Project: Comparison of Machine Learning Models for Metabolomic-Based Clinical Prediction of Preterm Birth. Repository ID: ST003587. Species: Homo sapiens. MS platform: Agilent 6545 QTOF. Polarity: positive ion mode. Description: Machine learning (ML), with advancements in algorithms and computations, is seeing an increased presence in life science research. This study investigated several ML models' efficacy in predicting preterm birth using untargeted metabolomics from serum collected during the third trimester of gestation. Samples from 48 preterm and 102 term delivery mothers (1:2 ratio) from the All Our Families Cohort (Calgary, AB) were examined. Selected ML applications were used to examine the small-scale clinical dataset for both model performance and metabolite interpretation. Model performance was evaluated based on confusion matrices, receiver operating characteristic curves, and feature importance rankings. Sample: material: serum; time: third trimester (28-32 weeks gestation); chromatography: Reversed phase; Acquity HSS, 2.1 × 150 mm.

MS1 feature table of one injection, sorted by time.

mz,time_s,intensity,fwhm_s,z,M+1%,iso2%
156.593,44,6.7e2,4,-,-,-
126.999,45,9.9e2,3,-,-,-
74.032,45,7.7e2,3,-,-,-
157.083,45,7.5e2,27,-,-,-
82.014,45,9.8e2,3,-,-,-
66.019,45,9.2e2,3,-,-,-
168.025,45,7.2e2,3,-,-,-
68.982,45,6.1e2,4,-,-,-
73.532,45,3.1e3,3,-,-,-
168.077,46,4.3e3,2,-,-,-
130.086,46,2.9e3,2,-,-,-
309.165,46,2.7e3,2,-,-,-
146.081,46,7.8e2,2,-,-,-
116.070,46,5.9e2,2,-,-,-
133.097,46,8.1e2,2,-,-,-
156.077,47,1.0e3,4,-,-,-
220.935,47,8.4e2,2,-,-,-
331.147,47,6.4e2,3,-,-,-
272.944,47,9.5e2,2,-,-,-
204.957,47,8.3e2,2,-,-,-
288.921,47,9.6e2,2,-,-,-
408.918,47,6.1e2,2,-,-,-
189.160,48,1.5e3,4,-,-,-
212.040,48,5.6e2,4,-,-,-
169.095,48,1.3e3,4,-,-,-
287.070,49,6.8e2,3,-,-,-
355.057,49,6.5e2,4,-,-,-
395.038,49,5.5e2,2,-,-,-
327.051,49,2.2e3,3,-,-,-
259.064,49,8.1e2,3,-,-,-
177.061,49,6.3e2,3,-,-,-
906.823,49,3.3e3,2,1,10,-
974.810,49,1.9e3,2,-,-,-
668.868,49,1.2e3,2,-,-,-
378.900,49,8.7e2,3,-,-,-
804.842,49,8.5e2,2,-,-,-
600.882,49,6.6e2,2,-,-,-
310.912,49,6.0e2,3,-,-,-
242.926,49,4.1e3,3,-,-,-
736.854,49,1.2e3,2,-,-,-
446.886,49,1.1e3,3,-,-,-
872.829,49,5.9e2,2,-,-,-
454.203,50,2.0e3,2,-,-,-
448.179,50,1.6e3,1,-,-,-
476.184,50,8.9e2,2,-,-,-
416.066,50,4.1e3,3,-,-,-
221.018,50,3.1e3,3,-,-,-
484.053,50,2.2e3,2,-,-,-
556.858,50,1.7e3,2,-,-,-
605.181,50,3.6e3,1,-,-,-
420.884,50,3.4e3,1,-,-,-
352.897,50,3.2e3,2,-,-,-
488.871,50,2.3e3,1,-,-,-
422.881,50,8.6e2,1,-,-,-
354.894,50,7.6e2,1,-,-,-
410.855,51,1.3e3,2,-,-,-
284.909,51,1.2e3,1,-,-,-
478.842,51,1.0e3,2,-,-,-
546.830,51,9.4e2,1,-,-,-
232.897,51,8.7e2,2,-,-,-
412.852,51,8.2e2,2,-,-,-
342.868,51,9.0e2,2,-,-,-
274.881,51,8.1e2,3,-,-,-
552.040,51,6.4e2,2,-,-,-
400.826,51,5.7e2,2,-,-,-
402.824,51,7.3e2,2,-,-,-
297.069,51,6.5e2,3,-,-,-
364.053,51,6.4e2,3,-,-,-
208.891,52,1.2e3,3,-,-,-
317.158,52,1.9e3,2,-,-,-
206.894,52,1.7e3,3,-,-,-
266.849,53,6.4e2,2,-,-,-
264.852,53,6.0e2,2,-,-,-
383.115,54,1.9e3,8,-,-,-
219.027,54,1.1e3,5,-,-,-
189.134,54,6.2e2,2,-,-,-
138.906,54,6.2e2,5,-,-,-
94.065,54,2.8e3,4,-,-,-
254.824,54,2.1e3,4,-,-,-
129.102,54,1.4e3,6,-,-,-
193.155,54,1.4e3,1,-,-,-
314.778,54,1.1e3,4,-,-,-
96.922,54,6.9e2,6,-,-,-
490.651,54,6.6e2,3,-,-,-
370.740,54,6.4e2,4,-,-,-
494.842,54,5.6e2,5,-,-,-
227.125,55,3.6e3,8,-,-,-
60.056,55,1.4e3,9,-,-,-
316.775,55,1.0e3,3,-,-,-
374.734,55,9.7e2,4,-,-,-
432.692,55,9.0e2,3,-,-,-
312.782,55,7.9e2,3,-,-,-
488.654,55,6.1e2,3,-,-,-
256.821,55,2.8e3,4,-,-,-
198.862,55,1.5e3,4,-,-,-
318.969,55,9.8e2,6,-,-,-
173.114,55,8.2e2,7,-,-,-
152.023,55,7.1e2,3,-,-,-
378.924,55,6.0e2,6,-,-,-
80.948,55,3.5e3,7,-,-,-
196.865,55,1.7e3,4,-,-,-
154.059,55,1.2e3,3,-,-,-
372.737,55,1.1e3,4,-,-,-
258.817,55,1.1e3,5,-,-,-
82.945,55,9.9e2,8,-,-,-
430.695,55,9.5e2,3,-,-,-
230.954,55,6.4e2,3,-,-,-
200.859,55,6.0e2,4,-,-,-
177.135,56,1.3e3,8,-,-,-
376.927,56,6.5e2,6,-,-,-
320.966,56,6.9e2,8,-,-,-
214.141,57,2.4e3,3,-,-,-
110.060,57,1.9e3,7,-,-,-
100.112,57,9.4e2,8,-,-,-
396.008,57,7.9e2,6,-,-,-
102.092,57,3.1e3,5,-,-,-
134.118,57,1.5e3,8,-,-,-
116.107,57,8.4e2,5,-,-,-
215.175,57,8.1e2,5,-,-,-
123.116,57,7.0e2,5,-,-,-
276.217,57,4.0e3,4,1,16,-
146.093,57,1.7e3,8,-,-,-
204.056,57,1.2e3,11,-,-,-
340.047,57,1.2e3,8,-,-,-
143.118,57,9.5e2,6,-,-,-
215.140,57,9.3e2,7,-,-,-
270.957,57,9.1e2,4,-,-,-
174.123,57,8.7e2,8,-,-,-
172.133,57,7.4e2,8,-,-,-
164.030,57,5.5e2,8,-,-,-
180.101,58,2.4e3,6,1,15,-
166.085,58,2.3e3,8,-,-,-
218.175,58,1.4e3,5,-,-,-
203.141,58,1.4e3,8,-,-,-
217.155,58,1.2e3,8,-,-,-
123.092,58,1.2e3,4,-,-,-
150.112,58,1.1e3,9,-,-,-
395.302,58,9.8e2,3,-,-,-
176.128,58,9.2e2,7,-,-,-
191.041,58,9.0e2,10,-,-,-
208.095,58,8.5e2,8,-,-,-
234.170,58,7.3e2,7,-,-,-
204.159,58,7.3e2,7,-,-,-
246.206,58,5.6e2,5,-,-,-
338.050,58,3.7e3,8,-,-,-
208.070,58,1.3e3,8,-,-,-
261.012,58,9.2e2,8,-,-,-
302.129,58,1.7e3,6,-,-,-
210.112,58,7.5e2,7,-,-,-
306.152,58,7.1e2,5,-,-,-
259.113,59,3.9e3,7,-,-,-
213.123,59,1.7e3,8,-,-,-
241.155,59,1.5e3,7,-,-,-
169.058,59,1.2e3,10,-,-,-
291.104,59,8.4e2,7,-,-,-
216.159,59,7.4e2,8,-,-,-
224.128,59,7.2e2,6,-,-,-
124.076,59,6.1e2,7,-,-,-
102.127,59,1.9e3,6,-,-,-
269.185,59,5.9e2,7,-,-,-
249.156,59,5.6e2,7,-,-,-
209.090,59,5.5e2,8,-,-,-
160.037,59,1.9e3,9,-,-,-
231.144,59,6.5e2,6,-,-,-
137.048,60,8.1e2,12,-,-,-
170.081,60,9.8e2,9,-,-,-
90.055,60,7.3e2,12,-,-,-
219.084,60,6.3e2,8,-,-,-
174.014,60,5.5e2,5,-,-,-
263.110,60,1.5e3,8,-,-,-
156.138,60,9.8e2,7,-,-,-
160.107,60,9.6e2,5,-,-,-
145.105,60,5.8e2,8,-,-,-
147.077,61,1.9e3,13,-,-,-
127.072,61,8.9e2,15,-,-,-
152.070,61,8.5e2,11,-,-,-
128.071,61,8.2e2,9,-,-,-
142.048,61,7.4e2,8,-,-,-
186.149,61,6.6e2,8,-,-,-
228.084,61,5.6e2,11,-,-,-
119.090,61,3.0e3,9,-,-,-
188.128,61,1.8e3,9,-,-,-
120.066,61,1.2e3,13,-,-,-
172.041,61,9.6e2,8,-,-,-
261.094,61,6.8e2,8,-,-,-
196.096,61,6.6e2,7,-,-,-
220.118,61,5.9e2,9,-,-,-
245.099,61,3.9e3,9,-,-,-
182.081,61,2.4e3,8,-,-,-
186.113,61,2.3e3,8,-,-,-
214.072,61,2.3e3,8,-,-,-
150.058,61,1.9e3,9,-,-,-
198.074,61,1.3e3,10,-,-,-
205.048,61,1.2e3,9,-,-,-
260.114,61,1.2e3,9,-,-,-
212.090,61,1.1e3,12,-,-,-
240.084,61,1.0e3,8,-,-,-
225.123,61,6.7e2,7,-,-,-
216.098,61,6.6e2,8,-,-,-
169.035,62,2.8e3,8,1,15,-
